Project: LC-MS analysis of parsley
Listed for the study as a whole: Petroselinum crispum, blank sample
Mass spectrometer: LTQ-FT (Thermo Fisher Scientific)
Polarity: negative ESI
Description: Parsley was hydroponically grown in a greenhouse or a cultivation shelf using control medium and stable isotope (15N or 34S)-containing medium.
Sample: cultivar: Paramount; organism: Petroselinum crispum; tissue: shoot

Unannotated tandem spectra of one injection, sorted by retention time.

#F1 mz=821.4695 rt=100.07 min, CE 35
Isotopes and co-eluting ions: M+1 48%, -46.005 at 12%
289.2349  100
775.3469  98
757.1985  62
249.3149  48
307.2748  38
525.2125  34
507.2612  19
803.6289  13
539.4045  10
543.1603  10
484.9692  10
271.2310  9
253.1887  9
774.5898  7
677.2736  5
802.5839  5
761.4836  5
549.5484  4
718.6568  4
685.2162  4
787.6880  4
743.6219  4

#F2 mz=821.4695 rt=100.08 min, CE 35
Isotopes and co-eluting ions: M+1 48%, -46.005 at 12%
776.0128  100
289.2229  68
758.1709  57
290.2835  54
525.3123  32
804.6261  31
803.7484  24
526.3279  14
307.2283  12
787.0465  10
647.2966  10
763.5495  10
776.7302  9
507.7157  8
577.5479  8
250.2817  7
543.3695  7
405.1692  7
759.8121  7
568.9335  6
308.3004  6
761.7917  6

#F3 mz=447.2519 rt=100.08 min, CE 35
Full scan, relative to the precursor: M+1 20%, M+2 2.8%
279.2623  100

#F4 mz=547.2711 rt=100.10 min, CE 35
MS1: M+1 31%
529.2629  100
357.3433  30
341.2612  29
369.2633  20
356.2489  16
339.3994  14
405.2017  6
351.2801  6
503.3854  6
179.1604  5
175.0810  5
323.2367  4
379.1774  3
338.3063  2
511.4213  2
527.4464  2

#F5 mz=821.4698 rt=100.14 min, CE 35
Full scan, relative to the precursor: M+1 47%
289.1719  100
775.4429  89
757.2702  34
525.2510  30
774.8132  27
249.2484  23
307.1743  21
507.1868  13
543.2028  12
802.4276  9
253.2175  8
803.5734  7
761.8764  5
485.2578  4
776.7615  4
760.9129  3
569.3974  3
763.9139  3
555.4120  2
712.8772  2
725.4592  2
753.5187  2

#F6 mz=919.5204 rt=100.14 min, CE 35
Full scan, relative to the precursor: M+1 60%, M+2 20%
773.4693  100
505.3354  20
487.3976  13
431.3727  8
413.3135  7
755.5801  6

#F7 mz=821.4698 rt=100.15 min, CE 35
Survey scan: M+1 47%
776.3743  100
289.1990  78
758.2388  61
786.5931  53
803.6757  52
775.7169  47
249.0942  40
290.2200  39
252.8445  31
308.3318  23
761.9814  18
526.1036  17
307.2965  16
757.0638  16
525.1906  15
508.2549  14
737.7756  14
563.4753  13
778.2229  10
707.7961  10
804.7934  9
507.0868  9

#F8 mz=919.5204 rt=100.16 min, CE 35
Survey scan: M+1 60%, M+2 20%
774.4567  100
773.5814  42
505.3752  14
506.4650  11
487.4136  9
488.4916  6
431.2875  6
432.2924  6
756.5130  5
413.2778  5
414.3035  5
755.6441  2

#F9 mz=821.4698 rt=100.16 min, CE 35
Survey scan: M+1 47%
777.5178  100
759.1046  34
776.7701  32
787.5770  22
289.3011  21
291.2104  19
805.6672  19
763.5103  14
290.3377  14
804.5654  13
307.2129  11
507.3743  10
525.2309  10
786.6374  9
779.3990  8
806.6412  7
509.2560  6
341.3619  6
678.7305  5
733.7339  5
803.3035  5
725.4002  5

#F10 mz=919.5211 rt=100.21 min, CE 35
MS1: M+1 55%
773.5548  100
505.4448  18
487.3970  14
431.3319  7
755.4464  6
413.2772  5

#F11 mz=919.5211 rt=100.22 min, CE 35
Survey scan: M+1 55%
774.4582  100
773.5054  30
505.2476  10
488.3930  9
506.3671  7
487.3441  7
431.4115  7
432.3679  6
413.3403  6
756.4810  3
755.4329  3
414.3738  2

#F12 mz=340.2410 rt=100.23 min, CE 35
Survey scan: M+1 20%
149.0427  100
183.0086  27
256.1559  24
184.1086  19
188.1073  17
271.0951  17
321.3270  12
189.0839  9
203.1943  8
295.2438  7
296.1666  4
174.1264  4
325.2962  4
322.2982  3
323.1462  3
279.3376  3
121.0322  3
272.0749  3
297.1223  3
275.2552  3
196.9203  2
185.0766  2

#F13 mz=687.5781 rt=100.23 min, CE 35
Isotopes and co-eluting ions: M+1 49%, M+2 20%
641.7307  100
280.2678  28
279.1682  24
643.1738  14
255.2423  13
281.2978  11
669.4613  8
423.3141  7
256.2272  7
641.0798  6
651.4642  3

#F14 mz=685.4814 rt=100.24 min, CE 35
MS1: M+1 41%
279.2964  100
255.3116  37
280.3404  25
423.2410  13
256.2659  6
447.2092  3

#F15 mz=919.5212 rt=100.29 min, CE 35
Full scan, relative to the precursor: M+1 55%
773.4614  100
505.4290  20
487.3602  10
431.3700  9
413.3206  6
755.3841  4

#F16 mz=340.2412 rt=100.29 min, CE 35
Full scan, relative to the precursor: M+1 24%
148.9697  100
183.0004  33
256.2105  30
188.0920  18
184.0675  16
271.2806  13
189.1602  11
321.2876  9
203.1997  8
279.2791  7
295.2924  6
325.2274  5
185.1321  4
322.2195  4
297.0895  4
272.2324  4
174.1570  4
275.1682  3
296.2188  2
121.0085  2
190.0852  2
323.1562  2

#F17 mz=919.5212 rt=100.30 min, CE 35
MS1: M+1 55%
774.5457  100
773.5737  23
505.3973  12
506.4186  9
488.3864  7
487.4282  5
756.5463  5
413.3149  5
431.3682  4
414.3918  3
755.6169  3
432.4966  3

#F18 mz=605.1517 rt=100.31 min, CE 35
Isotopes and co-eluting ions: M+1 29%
269.1667  100
563.2010  66
473.2507  34
545.1790  33
587.2990  7
443.1656  7
311.0576  5
561.6078  4
455.1465  3

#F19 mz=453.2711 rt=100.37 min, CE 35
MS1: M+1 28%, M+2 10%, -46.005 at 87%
407.2946  100
435.4601  34
409.4042  12
395.4044  3
393.3216  3
434.8582  2

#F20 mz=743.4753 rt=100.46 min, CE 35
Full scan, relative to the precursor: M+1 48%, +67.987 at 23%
507.2714  100
412.2505  41
707.1760  22
279.2699  13
413.3661  12
277.3045  6
724.4362  5
483.3735  4
255.3201  3
725.5859  3
706.5670  3
447.3389  2

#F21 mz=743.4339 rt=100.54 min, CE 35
507.2811  100
412.2336  47
707.1599  42
413.3185  14
279.1873  13
277.3057  10
724.6836  6
447.1995  4
725.6936  4
483.3389  3
415.1678  3
255.1443  3
429.3011  2

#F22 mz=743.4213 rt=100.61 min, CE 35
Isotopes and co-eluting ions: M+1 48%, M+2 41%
507.3113  100
412.3323  59
707.1667  52
413.2657  19
279.3355  14
277.3429  12
725.5565  6
724.5234  5
447.2587  4
483.2703  3
429.4329  3
415.3392  3
211.2599  3
512.9536  2

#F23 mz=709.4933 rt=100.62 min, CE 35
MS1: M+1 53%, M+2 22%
279.2791  100
447.2191  16
277.3250  9
211.1068  6
429.2524  6
212.1178  4
430.2318  4
448.2198  3
691.5980  3
690.6253  3
281.2715  2
537.5839  2

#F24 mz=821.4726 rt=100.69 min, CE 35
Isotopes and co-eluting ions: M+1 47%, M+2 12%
775.2028  100
677.3514  9
802.6771  4
445.2758  4
307.3157  3
525.2474  2
775.9841  2
760.7305  2
803.5500  2

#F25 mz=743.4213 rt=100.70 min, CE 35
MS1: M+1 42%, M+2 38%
507.3840  100
412.2835  89
707.1464  44
413.3756  29
279.3391  13
277.3292  11
724.5047  8
725.5034  5
429.3377  3
253.2550  3
211.1640  3
415.3059  2
483.3054  2

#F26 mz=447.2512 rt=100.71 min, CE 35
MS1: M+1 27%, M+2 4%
279.2664  100
211.1794  4

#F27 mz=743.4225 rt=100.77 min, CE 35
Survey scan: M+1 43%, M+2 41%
507.3352  100
412.2706  97
707.2952  36
413.2845  26
279.3191  12
724.4799  10
277.2711  9
725.5936  6
597.5626  5
483.3945  3
255.2552  3
415.3059  3
211.1807  2

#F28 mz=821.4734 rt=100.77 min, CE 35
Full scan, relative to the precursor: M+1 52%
775.2838  100
802.8291  9
774.6753  8
677.4214  8
803.6276  7
249.0218  6
761.1499  6
445.2291  5
692.9659  4
635.8359  3
759.4849  3
721.3365  2
762.1627  2
719.5410  2
649.8080  2
277.1354  2
785.5976  2

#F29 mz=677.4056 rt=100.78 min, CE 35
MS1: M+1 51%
659.6346  100
631.2896  95
633.1771  48
613.1407  39
633.7903  34
555.3044  30
615.5435  29
658.9310  27
537.2514  20
617.5308  13
573.3945  9
593.1046  7
647.7207  7
515.1776  7
657.8868  7
497.3700  7
623.2773  7
641.2129  6
597.4418  5
577.8382  5
619.5020  5
639.2584  5

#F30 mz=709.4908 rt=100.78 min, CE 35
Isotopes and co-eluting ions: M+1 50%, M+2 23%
279.2861  100
277.2342  13
447.3160  12
278.2426  12
690.5956  6
211.1179  6
430.2935  5
429.1824  5
212.1357  4
691.5915  3
448.2501  2
514.2568  2
281.3199  2

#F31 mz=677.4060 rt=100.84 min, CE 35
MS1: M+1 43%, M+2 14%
659.6705  100
631.3483  94
633.6904  70
555.2661  43
615.6960  31
613.3895  29
658.6082  26
632.6557  26
617.5408  26
573.1217  24
641.2715  24
593.0359  23
630.7470  18
619.3714  12
612.7003  11
473.3514  10
616.7087  10
603.5468  8
579.2770  8
497.2317  7
250.1507  6
511.4245  6

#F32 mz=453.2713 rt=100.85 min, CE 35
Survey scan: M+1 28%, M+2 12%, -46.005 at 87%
407.2883  100
435.4642  18
391.3234  9
409.4918  4
434.6830  4

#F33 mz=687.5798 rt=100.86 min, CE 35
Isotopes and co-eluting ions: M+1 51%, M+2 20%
641.7480  100
280.2561  32
279.2966  25
281.3139  23
643.2708  16
255.2442  12
669.3410  11
256.2760  9
670.1667  5
671.4243  5
424.3154  5
627.3420  5
666.7682  5
650.8587  4
531.3666  4
597.7347  3
651.5677  3
583.3361  3
625.5331  3
405.0449  2
423.5208  2
613.0502  2

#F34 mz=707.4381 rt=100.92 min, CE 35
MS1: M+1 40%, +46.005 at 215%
277.3043  100
211.1805  47
429.2618  34
689.5869  32
447.3004  22
513.0141  18
688.6290  16
663.4256  14
653.4462  13
647.2531  9
662.1854  8
279.2732  8
661.1404  7
619.5439  6
235.1174  6
648.9026  5
687.7629  5
648.0156  5
443.4595  5
633.4232  4
645.6727  4
662.7858  4

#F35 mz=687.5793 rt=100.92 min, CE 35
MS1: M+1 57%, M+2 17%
641.7202  100
279.2969  34
280.3428  24
255.2857  15
424.3733  9
643.4603  6
669.4734  5
439.4642  3
651.2702  3
381.4457  3
327.1983  2
670.4407  2
441.4869  2
644.7057  2
403.2135  2
673.5827  2
448.0813  2
358.9724  2
449.3597  2

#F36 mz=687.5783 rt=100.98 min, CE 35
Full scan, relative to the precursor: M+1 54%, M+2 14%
641.7258  100
280.2484  27
279.2492  24
669.3328  11
255.2618  9
643.1424  9
671.2731  5
643.9127  4
449.3448  4
660.0549  3
345.2716  3
653.4363  3
531.1613  3
651.4528  2
670.0051  2
409.1793  2

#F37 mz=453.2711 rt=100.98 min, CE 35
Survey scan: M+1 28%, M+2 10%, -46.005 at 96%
407.2956  100
435.3748  18
409.4934  6
434.6628  4
395.3477  3
408.4117  2

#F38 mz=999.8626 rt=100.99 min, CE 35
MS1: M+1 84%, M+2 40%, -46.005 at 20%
981.4861  100
982.6548  29
464.9780  11
627.3336  7
921.9740  6
953.9417  5
966.3513  5
811.6958  4
854.6106  4
460.2941  4
955.9414  4
673.9244  3
675.3728  3
525.5577  3
536.2189  3
939.6554  2
998.3369  2
770.5298  2
429.3429  2

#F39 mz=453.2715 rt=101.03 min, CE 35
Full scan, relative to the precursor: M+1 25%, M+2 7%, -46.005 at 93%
407.3020  100
435.4632  18
391.4713  8
409.4803  5
408.4573  3
395.3601  2

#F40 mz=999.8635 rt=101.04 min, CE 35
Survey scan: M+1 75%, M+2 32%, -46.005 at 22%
981.6125  100
982.5671  51
669.0229  47
969.8640  18
687.4022  14
689.1876  11
929.5985  11
962.3119  10
811.2229  9
881.6162  8
667.9519  8
279.3498  7
477.5367  7
549.7092  7
937.7195  7
745.5834  6
971.9412  6
489.2166  6
783.0455  5
984.1104  5
943.8081  4
956.1185  4

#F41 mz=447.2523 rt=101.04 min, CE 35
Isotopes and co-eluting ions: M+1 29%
279.2638  100

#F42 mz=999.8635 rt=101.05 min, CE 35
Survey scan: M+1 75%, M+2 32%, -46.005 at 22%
982.3486  100
983.3300  37
894.7008  25
938.9205  17
731.7212  17
746.6907  15
627.4548  13
878.6682  11
659.9761  10
953.8123  9
866.8207  8
772.4446  8
472.2639  6
954.6023  6
882.4071  5
941.3351  5
910.9301  5
719.1539  5
956.8787  4

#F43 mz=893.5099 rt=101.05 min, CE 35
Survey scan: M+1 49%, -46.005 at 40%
875.5580  100
639.4575  38
832.8051  34
847.0991  34
727.5247  32
839.5027  30
833.5139  28
657.6470  28
805.8219  24
889.3031  23
832.0667  23
876.6152  23
807.9314  23
802.4164  22
720.6898  19
859.7057  19
848.7040  19
619.5202  18
749.7325  16
399.2034  16
789.9721  16
800.3161  15

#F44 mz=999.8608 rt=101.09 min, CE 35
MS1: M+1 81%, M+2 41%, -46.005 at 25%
981.5112  100
982.6052  60
674.8933  9
939.6709  8
592.8489  6
977.5245  6
704.3254  6
755.3101  4
971.8834  4
611.3605  3
374.4075  3
803.3623  2
956.1313  2

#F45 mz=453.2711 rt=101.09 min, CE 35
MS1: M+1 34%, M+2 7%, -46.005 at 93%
407.3528  100
409.3051  10
434.7498  7
395.3968  3
417.3916  2

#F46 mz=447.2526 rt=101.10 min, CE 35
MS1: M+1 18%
279.2863  100
429.3622  2

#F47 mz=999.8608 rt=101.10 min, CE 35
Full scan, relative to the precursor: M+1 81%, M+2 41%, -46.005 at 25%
982.5038  100
956.8784  47
670.1360  34
983.7859  28
614.3441  24
940.7917  20
912.9266  19
730.9426  16
964.2820  16
349.2394  11
750.2294  11
983.1595  8
658.0151  8
682.4539  7
451.3954  7
904.4008  7
908.5238  6
732.8081  6

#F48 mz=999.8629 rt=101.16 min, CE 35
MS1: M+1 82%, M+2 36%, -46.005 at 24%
982.5077  100
983.6987  48
960.1399  30
928.7772  16
609.7896  16
590.1692  16
915.8372  16
811.3873  15
658.1953  13
906.9384  12
924.2998  11
659.1987  11
756.6496  10
670.2229  8
742.0812  8
804.5083  8
941.2773  7
923.0001  6
771.3922  5
956.5972  5

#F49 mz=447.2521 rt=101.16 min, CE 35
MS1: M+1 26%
279.2503  100

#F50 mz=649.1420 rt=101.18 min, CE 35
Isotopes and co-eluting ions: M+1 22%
605.2519  100
631.5367  68
587.7297  26
594.4123  18
603.5972  15
630.5630  14
395.3156  9
591.3777  9
593.2047  9
577.6672  8
507.0969  7
565.4709  6
633.3887  6
563.5587  5
611.3969  5
613.5926  4
629.2296  4
619.2939  4
327.0115  4
575.8381  4
561.8423  4
561.1192  3

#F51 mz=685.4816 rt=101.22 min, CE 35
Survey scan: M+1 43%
279.2034  100
255.2459  31
280.3259  29
423.2930  15
424.3611  5

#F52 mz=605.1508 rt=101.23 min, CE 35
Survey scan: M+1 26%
269.1536  100
563.2437  73
545.2569  35
473.2413  28
311.1049  8
561.5554  7
587.3631  6
443.2076  5
455.1063  3
559.2210  2

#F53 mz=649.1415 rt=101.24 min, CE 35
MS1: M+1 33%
605.3585  100
631.6223  79
587.6797  47
594.5208  45
630.6259  35
603.7495  23
604.5676  22
595.5074  20
591.4968  15
633.5400  13
586.5858  10
612.1116  9
395.0438  8
546.5463  8
575.5267  7
613.8436  6
588.6007  5
589.4587  5
473.4965  4
510.1242  4
549.7504  4
548.7300  4

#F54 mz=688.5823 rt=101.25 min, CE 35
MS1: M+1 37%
642.7219  100
642.0985  44
670.3517  11
671.7042  5
598.3808  5
581.2571  4
279.3395  4
668.8796  4
585.0637  3
672.6917  3
643.5264  2
431.3711  2

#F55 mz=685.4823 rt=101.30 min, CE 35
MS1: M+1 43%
279.2841  100
255.2729  31
423.2548  11
256.2657  6
424.2488  3

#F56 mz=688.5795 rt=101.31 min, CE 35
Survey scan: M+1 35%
642.7292  100
642.0316  50
670.4990  12
671.5687  12
279.2449  9
281.3102  9
608.7386  6
644.2839  6
581.2260  5
598.3189  4
385.1626  4
425.1331  3
626.5345  3
650.5632  3
524.1547  3
576.2396  3
323.2083  3
599.9139  3
602.2991  2
354.9670  2
555.0994  2
492.1602  2

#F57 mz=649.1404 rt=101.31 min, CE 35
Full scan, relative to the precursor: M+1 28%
605.3071  100
631.5884  46
603.6652  28
587.6443  26
594.3989  20
630.5089  18
395.1620  10
613.4636  6
561.4885  6
595.3571  6
548.3912  6
589.7610  5
602.1888  5
569.3229  5
607.8131  4
633.5594  4
517.3126  4
618.4785  4
612.5115  4
565.2844  4
611.1987  3
487.2632  3

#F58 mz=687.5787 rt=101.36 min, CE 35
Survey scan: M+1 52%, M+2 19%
641.6702  100
279.2098  21
280.3399  17
281.2620  12
641.0027  11
255.1320  7
643.1116  7
256.2759  5
671.5482  4
669.2582  3
670.4312  2

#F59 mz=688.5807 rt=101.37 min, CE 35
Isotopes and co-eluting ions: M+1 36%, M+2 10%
642.6146  100
581.1089  7
670.2955  7
644.6251  5
671.8811  4
643.8452  4
255.1319  3
256.2648  3
546.2465  2
520.9503  2

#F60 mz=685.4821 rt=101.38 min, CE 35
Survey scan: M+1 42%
279.2528  100
255.2116  32
280.2448  27
423.2762  18
256.2963  10
424.2937  5
667.6515  3
